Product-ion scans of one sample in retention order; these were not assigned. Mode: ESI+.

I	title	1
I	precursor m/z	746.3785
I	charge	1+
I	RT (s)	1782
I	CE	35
Peak m/z  I(rel)
-------------------
261.0166  999
325.1965  291
370.9879  270
389.1212  139
547.6422  189
617.4540  156
655.2380  309
724.9571  222
728.3513  406
737.1578  219
//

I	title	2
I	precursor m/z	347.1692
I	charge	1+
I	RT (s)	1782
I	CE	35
Peak m/z  I(rel)
-------------------
139.0836  810
157.1388  133
167.0004  321
185.0273  999
201.0669  113
286.9471  111
301.3614  107
303.2050  558
329.0403  549
329.8930  107
//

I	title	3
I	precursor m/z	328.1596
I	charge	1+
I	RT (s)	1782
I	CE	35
Peak m/z  I(rel)
-------------------
102.9564  73
148.8607  485
165.9850  72
282.2615  26
284.1447  33
292.2001  28
295.9706  19
300.2593  24
310.1000  529
310.8209  999
//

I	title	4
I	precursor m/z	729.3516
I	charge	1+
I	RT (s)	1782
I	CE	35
Peak m/z  I(rel)
-------------------
365.0551  247
373.0696  218
407.3974  247
419.2567  222
420.0431  292
421.0978  999
538.5220  261
569.1430  814
610.9428  588
699.6732  335
//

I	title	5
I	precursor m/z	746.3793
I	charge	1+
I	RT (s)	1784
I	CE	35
Peak m/z  I(rel)
-------------------
261.0000  999
311.0481  171
325.0320  288
450.7902  222
562.8404  232
570.3877  258
652.9830  210
702.5098  297
710.5980  191
727.8754  273
//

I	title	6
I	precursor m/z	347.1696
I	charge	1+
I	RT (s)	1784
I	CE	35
Peak m/z  I(rel)
-------------------
110.9457  91
139.0759  615
157.0674  206
167.0180  385
184.9733  999
201.0526  73
286.8403  206
303.1822  581
311.1957  114
329.2319  449
//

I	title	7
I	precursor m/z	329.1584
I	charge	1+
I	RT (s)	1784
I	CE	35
Peak m/z  I(rel)
-------------------
126.9809  133
149.0041  131
151.0592  120
167.0918  999
190.9260  200
252.9596  187
283.1200  90
293.2374  201
311.1574  820
311.9335  211
//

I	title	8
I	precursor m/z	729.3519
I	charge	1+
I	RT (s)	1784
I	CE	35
Peak m/z  I(rel)
-------------------
367.0856  388
420.4863  474
421.2925  290
568.3633  286
569.3570  999
606.8273  290
615.7311  300
689.0204  570
713.3472  370
715.3015  324
//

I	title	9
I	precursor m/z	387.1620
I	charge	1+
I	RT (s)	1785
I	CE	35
Peak m/z  I(rel)
-------------------
165.1160  14
207.1387  12
224.0847  35
225.1852  24
245.0377  999
251.1051  16
369.0706  50
//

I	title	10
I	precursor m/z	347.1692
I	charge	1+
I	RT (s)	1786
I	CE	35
Peak m/z  I(rel)
-------------------
139.0961  743
157.0672  212
167.0935  215
184.9717  999
287.2054  93
301.1836  127
303.2755  479
328.3245  141
329.1624  472
338.1934  123
//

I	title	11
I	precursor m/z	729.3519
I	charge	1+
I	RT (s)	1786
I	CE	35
Peak m/z  I(rel)
-------------------
367.1251  415
419.1916  458
420.3350  334
421.2149  999
568.2045  600
569.1398  989
671.5056  395
702.5355  463
712.7822  409
713.5587  468
//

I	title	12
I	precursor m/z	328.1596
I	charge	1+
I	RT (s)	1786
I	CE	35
Peak m/z  I(rel)
-------------------
127.0164  142
148.9562  215
151.1038  147
167.0751  999
173.0660  114
190.9421  162
251.0352  125
253.0135  251
283.2036  103
288.0476  149
//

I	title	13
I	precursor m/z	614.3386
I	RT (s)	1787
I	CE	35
Peak m/z  I(rel)
-------------------
387.2358  243
406.2686  174
434.4188  144
471.2296  182
481.3794  202
484.3456  160
553.0643  193
561.1836  199
596.3409  999
599.3817  189
//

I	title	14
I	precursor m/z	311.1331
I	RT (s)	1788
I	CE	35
Peak m/z  I(rel)
-------------------
121.0513  175
139.1255  465
149.1632  429
166.9925  999
173.0719  135
191.2234  138
246.9827  267
283.0342  122
293.1977  703
294.0460  192
//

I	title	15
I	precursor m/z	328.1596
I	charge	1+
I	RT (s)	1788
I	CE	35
Peak m/z  I(rel)
-------------------
139.0608  184
148.9681  338
167.0675  900
190.9167  179
250.9591  164
252.9987  280
292.9813  172
311.2048  999
311.9057  344
319.9297  192
//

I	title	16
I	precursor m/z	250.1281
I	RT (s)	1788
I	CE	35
Peak m/z  I(rel)
-------------------
87.9991   999
136.0532  331
174.1025  17
180.1119  17
204.1522  20
208.9577  48
226.9642  23
232.1714  56
//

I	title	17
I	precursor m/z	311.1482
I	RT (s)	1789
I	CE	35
Peak m/z  I(rel)
-------------------
120.9973  173
139.0925  477
149.0663  413
167.0410  999
173.0060  149
247.0786  278
275.2097  205
283.0076  136
293.2041  714
294.2469  194
//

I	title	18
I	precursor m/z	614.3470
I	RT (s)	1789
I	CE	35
Peak m/z  I(rel)
-------------------
405.8820  795
482.2982  417
484.9462  585
560.5219  999
561.1317  861
568.1821  492
569.1413  519
591.7912  829
596.3044  993
602.7393  705
//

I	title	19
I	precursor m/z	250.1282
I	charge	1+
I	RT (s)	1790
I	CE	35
Peak m/z  I(rel)
-------------------
87.9665   999
136.0590  307
174.1178  21
203.9794  12
209.0842  56
232.1387  64
//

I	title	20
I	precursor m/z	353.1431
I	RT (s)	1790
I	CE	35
Peak m/z  I(rel)
-------------------
203.1280  148
220.1138  140
262.8766  201
304.1812  102
307.0839  197
317.1159  257
334.2774  195
335.1666  999
336.1813  386
344.6558  192
//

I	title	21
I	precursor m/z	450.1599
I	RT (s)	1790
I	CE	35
Peak m/z  I(rel)
-------------------
270.1509  570
288.2139  692
295.0145  199
319.1015  333
403.1233  282
414.3436  160
420.0029  179
431.7216  494
432.4124  999
441.1483  189
//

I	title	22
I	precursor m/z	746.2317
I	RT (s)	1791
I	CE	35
Peak m/z  I(rel)
-------------------
261.0107  999
325.2166  332
346.8930  115
454.4598  199
479.4451  134
562.8239  145
564.7169  195
584.1590  422
638.7159  134
714.2001  194
//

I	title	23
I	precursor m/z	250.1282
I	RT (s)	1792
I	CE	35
Peak m/z  I(rel)
-------------------
88.0040   999
136.0499  327
174.2132  11
208.9448  46
232.0102  50
//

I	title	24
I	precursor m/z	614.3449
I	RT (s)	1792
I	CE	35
Peak m/z  I(rel)
-------------------
349.9855  275
406.1176  354
433.2535  348
499.3138  379
558.4713  208
576.3361  897
577.0416  220
594.2167  308
596.5419  999
597.5188  255
//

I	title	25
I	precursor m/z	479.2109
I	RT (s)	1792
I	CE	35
Peak m/z  I(rel)
-------------------
166.9846  223
281.1808  663
299.1381  355
303.2862  902
317.1964  388
347.2752  651
435.2189  676
461.3633  999
467.4135  306
470.5454  256
//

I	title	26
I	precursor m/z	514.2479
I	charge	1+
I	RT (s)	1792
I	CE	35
Peak m/z  I(rel)
-------------------
286.2206  243
315.3442  220
320.9822  181
357.3387  249
366.6571  196
382.2218  338
397.9644  180
478.1653  181
495.9062  999
496.5327  465
//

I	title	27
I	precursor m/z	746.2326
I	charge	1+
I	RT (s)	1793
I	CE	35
Peak m/z  I(rel)
-------------------
261.0515  999
325.2834  319
414.7029  226
563.0581  142
663.9015  187
667.4457  131
689.9243  145
709.7031  105
710.6965  104
728.1890  251
//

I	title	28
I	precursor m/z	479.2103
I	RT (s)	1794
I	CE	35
Peak m/z  I(rel)
-------------------
257.0896  229
299.0236  243
303.1960  791
317.2319  480
347.0019  373
389.1679  182
435.2010  602
443.4039  285
461.2577  999
469.9479  246
//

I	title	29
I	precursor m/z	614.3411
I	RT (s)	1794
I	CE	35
Peak m/z  I(rel)
-------------------
293.9535  165
334.1485  273
388.4401  352
406.0247  271
452.0728  307
467.2875  161
482.1675  247
576.6552  999
587.6185  151
596.2676  589
//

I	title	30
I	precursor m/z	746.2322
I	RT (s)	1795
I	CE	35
Peak m/z  I(rel)
-------------------
244.9018  137
261.0083  999
450.9253  164
544.8282  218
649.3647  135
710.0914  232
710.8813  309
727.3296  198
728.1863  126
736.4462  117
//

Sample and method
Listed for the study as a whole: Petroselinum crispum, blank sample
MS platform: LTQ-FT (Thermo Fisher Scientific)
This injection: treatment: cultivation shelf grown; cultivar: Paramount; organism: Petroselinum crispum; tissue: shoot
Title: LC-MS analysis of parsley
